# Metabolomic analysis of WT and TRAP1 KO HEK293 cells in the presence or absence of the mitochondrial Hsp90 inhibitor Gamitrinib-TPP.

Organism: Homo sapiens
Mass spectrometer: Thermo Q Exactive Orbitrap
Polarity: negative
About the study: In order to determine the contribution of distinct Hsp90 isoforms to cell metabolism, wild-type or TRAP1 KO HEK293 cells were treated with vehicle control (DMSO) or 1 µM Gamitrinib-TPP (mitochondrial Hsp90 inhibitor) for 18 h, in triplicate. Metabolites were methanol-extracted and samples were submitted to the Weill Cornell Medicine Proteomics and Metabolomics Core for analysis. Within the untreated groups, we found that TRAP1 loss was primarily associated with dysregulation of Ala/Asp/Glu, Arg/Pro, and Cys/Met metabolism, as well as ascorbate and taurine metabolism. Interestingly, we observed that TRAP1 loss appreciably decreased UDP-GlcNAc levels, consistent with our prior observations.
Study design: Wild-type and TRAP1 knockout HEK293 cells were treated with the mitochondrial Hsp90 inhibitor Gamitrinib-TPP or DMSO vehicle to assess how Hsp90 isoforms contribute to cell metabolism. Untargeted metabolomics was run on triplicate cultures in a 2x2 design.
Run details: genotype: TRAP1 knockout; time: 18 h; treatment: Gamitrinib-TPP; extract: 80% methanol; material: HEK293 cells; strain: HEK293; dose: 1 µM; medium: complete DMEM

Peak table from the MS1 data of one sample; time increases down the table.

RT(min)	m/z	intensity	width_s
0.26	128.031	4.0e4	13
0.31	127.999	4.3e4	32
0.51	91.030	7.7e4	15
0.60	155.010	4.1e4	16
0.62	141.023	2.9e4	9
0.73	155.010	3.6e4	7
0.86	155.010	3.8e4	19
0.86	127.999	3.7e4	15
1.02	128.031	3.6e4	250
1.06	232.925	1.4e5	5
1.13	141.012	3.9e4	49
1.17	127.999	3.2e4	17
1.28	155.010	3.4e4	15
1.31	128.032	3.2e4	28
1.33	141.012	4.1e4	31
1.40	127.999	3.0e4	11
1.42	238.911	2.4e4	111
1.44	194.906	3.9e5	5
1.44	146.966	3.6e5	5
1.44	195.906	5.9e4	13
1.44	314.928	5.3e4	7
1.44	271.105	2.6e4	68
1.46	155.010	3.2e4	12
1.51	106.041	2.0e5	310
1.51	91.030	8.9e4	91
1.51	135.043	5.7e4	75
1.51	124.015	2.9e4	183
1.51	104.026	2.7e4	170
1.53	141.011	4.2e4	31
1.53	79.030	2.8e4	280
1.57	127.999	2.8e4	12
1.60	155.010	2.8e4	9
1.60	286.917	2.6e4	97
1.62	258.987	2.4e4	101
1.71	141.023	4.1e4	20
1.73	127.999	3.0e4	8
1.77	130.042	3.0e4	36
1.80	155.010	3.1e4	11
1.86	127.999	3.0e4	7
1.89	128.032	2.9e4	11
